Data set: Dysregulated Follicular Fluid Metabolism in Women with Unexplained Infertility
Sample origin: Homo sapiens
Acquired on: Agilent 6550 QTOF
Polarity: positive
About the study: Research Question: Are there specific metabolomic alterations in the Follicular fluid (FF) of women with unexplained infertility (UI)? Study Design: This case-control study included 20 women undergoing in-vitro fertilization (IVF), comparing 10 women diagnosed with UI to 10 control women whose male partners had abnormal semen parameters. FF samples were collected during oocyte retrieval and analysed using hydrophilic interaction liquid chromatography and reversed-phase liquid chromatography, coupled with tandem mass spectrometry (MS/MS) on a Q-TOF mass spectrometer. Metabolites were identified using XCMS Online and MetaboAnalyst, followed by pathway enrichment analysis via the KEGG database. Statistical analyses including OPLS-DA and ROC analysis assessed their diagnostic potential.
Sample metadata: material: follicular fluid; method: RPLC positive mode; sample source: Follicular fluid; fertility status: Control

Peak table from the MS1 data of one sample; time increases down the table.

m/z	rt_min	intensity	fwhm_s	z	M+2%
364.3366	8.32	7.1e3	27	-	-
368.3092	8.32	7.0e3	27	-	-
311.2515	8.32	7.0e3	40	-	-
534.3072	8.32	6.3e3	64	-	-
319.2797	8.32	5.9e3	20	-	-
285.2360	8.32	5.7e3	27	-	-
251.1745	8.32	5.5e3	24	-	-
961.6114	8.32	5.5e3	18	-	-
333.2934	8.32	5.4e3	15	-	-
350.3001	8.32	4.8e3	27	-	-
350.3176	8.32	4.0e3	15	-	-
409.2711	8.32	3.2e3	19	-	-
411.2841	8.37	1.1e4	43	-	-
363.3022	8.37	1.0e4	31	-	-
408.3619	8.37	9.4e3	27	-	-
467.3511	8.37	8.8e3	24	-	-
600.2715	8.37	7.9e3	15	-	-
412.3351	8.37	7.4e3	27	-	-
285.2870	8.37	6.3e3	18	-	-
147.0781	8.37	6.3e3	31	-	-
266.6359	8.37	5.9e3	21	-	-
389.2606	8.37	5.4e3	31	-	-
564.2985	8.37	5.3e3	21	-	-
394.3464	8.37	5.2e3	23	-	-
133.0840	8.37	4.6e3	26	-	-
586.4091	8.37	3.9e3	18	-	-
390.2955	8.37	3.2e3	12	-	-
493.3063	8.42	1.3e4	26	-	-
422.3210	8.42	1.3e4	24	-	-
550.2695	8.42	1.1e4	21	-	-
377.3206	8.42	1.0e4	21	-	-
422.3774	8.42	9.9e3	23	-	-
476.3061	8.42	8.9e3	29	-	-
324.2843	8.42	7.5e3	15	-	-
548.2695	8.42	5.9e3	15	-	-
348.2844	8.42	5.8e3	30	-	-
538.3293	8.42	5.6e3	21	-	-
995.5961	8.42	5.1e3	18	1	-
511.3778	8.42	4.9e3	21	-	-
456.3602	8.42	4.7e3	33	-	-
435.2452	8.42	4.6e3	20	-	-
439.3787	8.42	4.6e3	24	-	-
594.2570	8.42	4.1e3	18	-	-
526.8020	8.42	3.0e3	12	-	-
512.4084	8.47	1.3e4	49	1	-
558.2883	8.47	1.2e4	24	1	-
473.3535	8.47	1.0e4	31	-	-
452.3873	8.47	7.7e3	27	-	-
291.2284	8.47	6.7e3	30	-	-
975.6268	8.47	5.2e3	23	-	-
582.2875	8.47	4.7e3	21	-	-
407.3299	8.47	4.3e3	23	-	-
564.3441	8.47	4.1e3	36	-	-
449.1425	8.47	3.6e3	18	-	-
271.6543	8.47	3.1e3	18	-	-
997.6123	8.51	1.7e4	27	1	23
483.2428	8.51	9.1e3	24	1	-
291.6431	8.51	8.2e3	23	-	-
466.4031	8.51	7.5e3	30	-	-
537.3323	8.51	7.2e3	24	-	-
438.3718	8.51	7.0e3	33	-	-
963.6278	8.51	6.9e3	23	1	-
227.1968	8.51	6.0e3	42	-	-
484.2738	8.51	4.0e3	23	-	-
531.8197	8.51	2.7e3	18	-	-
539.3074	8.57	1.8e4	23	2	-
616.4542	8.57	1.3e4	24	1	-
270.2750	8.57	8.2e3	27	-	-
798.9691	8.57	6.2e3	20	2	-
421.3456	8.57	5.8e3	23	-	-
551.8077	8.57	5.3e3	18	-	-
810.9691	8.57	4.3e3	15	2	-
247.2022	8.57	4.3e3	32	-	-
433.2849	8.57	4.1e3	27	-	-
410.2433	8.57	3.8e3	24	-	-
483.3996	8.57	3.4e3	31	-	-
510.3928	8.57	3.1e3	20	-	-
576.4044	8.61	2.0e4	18	1	-
526.3872	8.61	9.6e3	24	1	-
973.6124	8.61	7.6e3	24	1	-
786.9695	8.61	7.6e3	24	2	-
590.3147	8.61	6.8e3	40	1	-
124.9980	8.61	5.2e3	81	-	-
581.3578	8.61	4.6e3	24	-	-
557.4370	8.61	3.3e3	44	-	-
554.4161	8.61	3.2e3	19	-	-
519.8192	8.61	2.6e3	19	-	-
387.2831	8.61	2.1e3	38	-	-
359.2015	8.66	7.6e3	30	-	-
465.3722	8.66	2.6e3	29	-	-
603.2837	8.66	2.2e3	41	-	-
523.2976	8.72	1.9e4	18	1	-
620.4311	8.72	1.6e4	19	1	-
304.2952	8.72	1.4e4	37	1	-
774.9698	8.72	7.6e3	29	2	-
510.4282	8.72	6.6e3	37	1	-
660.4794	8.72	5.7e3	27	1	-
949.6126	8.72	4.1e3	28	1	-
337.2291	8.72	3.7e3	32	-	-
625.3829	8.72	3.0e3	26	-	-
368.2861	8.72	2.6e3	23	-	-
448.3370	8.72	2.6e3	21	-	-
403.2278	8.72	2.4e3	26	-	-
704.5047	8.72	2.4e3	28	-	-
778.9798	8.72	2.1e3	15	-	-
780.4835	8.72	2.1e3	18	-	-
552.4355	8.72	1.5e3	16	-	-
766.9803	8.72	1.5e3	18	2	-
267.6436	8.76	1.2e4	56	2	-
570.4122	8.76	1.2e4	24	1	-
556.4337	8.76	1.1e4	46	-	-
500.3857	8.76	8.3e3	31	1	-
296.6641	8.76	4.9e3	53	2	-
455.3286	8.76	2.4e3	23	-	-
289.1750	8.76	1.9e3	35	-	-
374.3569	8.76	1.5e3	15	-	-
599.4343	8.83	2.8e3	41	-	-
919.6620	8.83	2.8e3	23	-	-
669.4075	8.83	1.9e3	26	-	-
285.2933	8.83	1.3e3	20	-	-
748.5313	8.83	1.2e3	19	-	-
526.4232	8.87	1.4e4	41	1	-
664.4601	8.87	1.0e4	32	1	-
614.4392	8.87	9.0e3	29	1	-
554.4524	8.87	4.6e3	41	-	-
288.6751	8.87	2.5e3	35	-	-
491.2892	8.87	1.9e3	22	-	-
509.3969	8.87	1.7e3	23	-	-
611.3472	8.91	2.0e4	26	1	14
600.4594	8.91	8.5e3	48	1	-
507.8192	8.91	3.4e3	28	-	-
514.3655	8.91	3.1e3	37	-	-
713.4345	8.91	1.3e3	13	-	-
596.4619	8.91	1.2e3	13	-	-
480.3003	8.99	1.5e4	46	-	-
708.4855	8.99	7.5e3	32	1	-
644.4855	8.99	7.3e3	41	1	-
658.4650	8.99	6.7e3	22	1	-
269.2222	8.99	5.9e3	41	-	-
588.4352	8.99	4.7e3	35	-	-
284.3263	8.99	4.7e3	37	-	-
895.6622	8.99	3.9e3	26	1	-
598.4769	8.99	3.2e3	37	-	-
558.3919	8.99	2.8e3	28	-	-
543.3788	8.99	2.4e3	22	-	-
617.4176	9.04	1.8e4	32	-	-
655.3729	9.04	1.6e4	30	1	-
570.4482	9.04	1.5e4	46	1	-
762.9702	9.04	1.2e4	35	2	-
356.3470	9.04	8.7e3	41	1	-
752.5121	9.04	4.8e3	31	1	-
754.9804	9.04	2.3e3	28	2	-
770.9564	9.04	1.8e3	26	-	-
555.4563	9.04	1.4e3	22	-	-
699.3988	9.09	1.2e4	26	1	-
688.5110	9.09	6.1e3	41	1	-
614.4741	9.15	1.3e4	41	1	-
661.4431	9.15	1.2e4	29	-	-
775.9760	9.15	7.7e3	45	2	-
341.2575	9.15	6.9e3	40	-	-
921.6772	9.15	3.8e3	23	1	-
796.5386	9.15	3.4e3	32	-	-
589.4389	9.15	1.8e3	22	-	-
998.6425	9.15	1.6e3	12	-	-
648.4591	9.19	1.7e4	34	1	-
658.5000	9.19	1.2e4	37	1	-
743.4241	9.19	8.7e3	25	1	-
999.6468	9.19	6.8e3	43	-	-
632.4616	9.19	3.8e3	32	-	-
313.2691	9.26	1.4e4	37	-	-
432.2811	9.26	9.7e3	27	-	-
705.4690	9.26	8.7e3	27	-	-
787.4519	9.26	5.4e3	27	-	-
305.2428	9.26	5.3e3	27	-	-
460.3113	9.26	5.2e3	27	-	-
732.5366	9.26	4.9e3	37	-	-
588.4012	9.26	4.3e3	47	-	-
438.2915	9.26	3.5e3	32	-	-
349.2685	9.26	3.5e3	25	-	-
437.2362	9.26	3.1e3	18	-	-
788.4657	9.26	2.9e3	15	-	-
771.4765	9.30	2.1e4	27	1	12
528.3147	9.30	1.5e4	52	2	-
794.5507	9.30	1.5e4	27	1	-
692.4847	9.30	1.3e4	32	1	-
702.5254	9.30	1.2e4	30	1	-
481.2620	9.30	1.0e4	27	-	-
485.2733	9.30	8.7e3	18	-	-
749.4943	9.30	6.8e3	23	-	-
280.6509	9.30	6.2e3	30	-	-
340.2333	9.30	3.8e3	25	-	-
434.2788	9.30	3.1e3	25	-	-
462.2979	9.30	3.1e3	43	-	-
788.9832	9.30	3.0e3	21	2	-
289.0389	9.30	2.9e3	13	-	-
353.2611	9.34	1.2e4	23	-	-
746.5509	9.34	1.1e4	30	1	-
462.2337	9.34	1.0e4	27	-	-
352.3157	9.34	9.9e3	27	1	-
121.0630	9.34	9.6e3	30	-	-
